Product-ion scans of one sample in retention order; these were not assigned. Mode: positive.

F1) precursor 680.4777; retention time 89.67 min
(595.1022, 13.6),
(620.1259, 24.6),
(620.8044, 14.4),
(622.1296, 8.3),
(624.4957, 20.2),
(635.5278, 10.5),
(636.3746, 10.9),
(662.4234, 78.6),
(663.4368, 100.0),
(670.8920, 7.1)

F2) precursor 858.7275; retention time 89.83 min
(184.0607, 100.0),
(185.0232, 8.0),
(603.1777, 4.9),
(798.2677, 8.8),
(799.5323, 4.8),
(800.2491, 3.7),
(840.1317, 4.2),
(840.9871, 22.3),
(841.7419, 13.5),
(849.6442, 4.0)

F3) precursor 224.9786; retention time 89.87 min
(122.9624, 22.6),
(126.0978, 24.8),
(142.9989, 17.3),
(150.0624, 22.9),
(165.1233, 52.7),
(166.0431, 34.2),
(168.0187, 29.7),
(182.0301, 32.5),
(207.2495, 100.0),
(208.1981, 41.2)

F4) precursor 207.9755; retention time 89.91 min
(92.0201, 22.6),
(137.1583, 39.6),
(148.1328, 23.7),
(149.0345, 43.1),
(151.1700, 37.2),
(165.2043, 50.7),
(180.1504, 64.7),
(189.2178, 19.6),
(190.1431, 84.3),
(191.0581, 100.0)

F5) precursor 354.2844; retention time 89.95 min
(103.0296, 100.0),
(175.0995, 75.6),
(220.0517, 8.1),
(267.0173, 38.1),
(294.0847, 35.1),
(296.2872, 8.0),
(309.1968, 8.3),
(312.0711, 13.7),
(336.3560, 51.9),
(337.2975, 61.1)

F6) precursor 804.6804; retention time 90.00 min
(184.1118, 100.0),
(185.0706, 10.3),
(353.3504, 7.0),
(548.4480, 7.2),
(591.4303, 18.9),
(674.7140, 6.7),
(744.5294, 18.7),
(745.3989, 13.3),
(786.2220, 16.0),
(787.5468, 49.7)

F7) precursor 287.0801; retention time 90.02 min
(105.0107, 7.3),
(177.0771, 100.0),
(212.9986, 4.5),
(227.0910, 13.1),
(241.1445, 10.5),
(245.1863, 5.4),
(258.3160, 4.5),
(269.1484, 29.2),
(270.0985, 9.2),
(287.0808, 22.8)

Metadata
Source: Homo sapiens
Instrument: LTQ Orbitrap Velos
Study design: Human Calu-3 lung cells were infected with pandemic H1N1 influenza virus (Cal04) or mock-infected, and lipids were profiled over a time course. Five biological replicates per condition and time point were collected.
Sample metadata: time: 48 h; method: lipidomics LC-MS/MS, positive mode, C18 column, LTQ Orbitrap Velos; extract: MPLEx chloroform/methanol, organic phase (lipids); material: cultured lung cells, lipid extract; treatment: pandemic H1N1 influenza virus (Cal04); strain: Calu-3
Data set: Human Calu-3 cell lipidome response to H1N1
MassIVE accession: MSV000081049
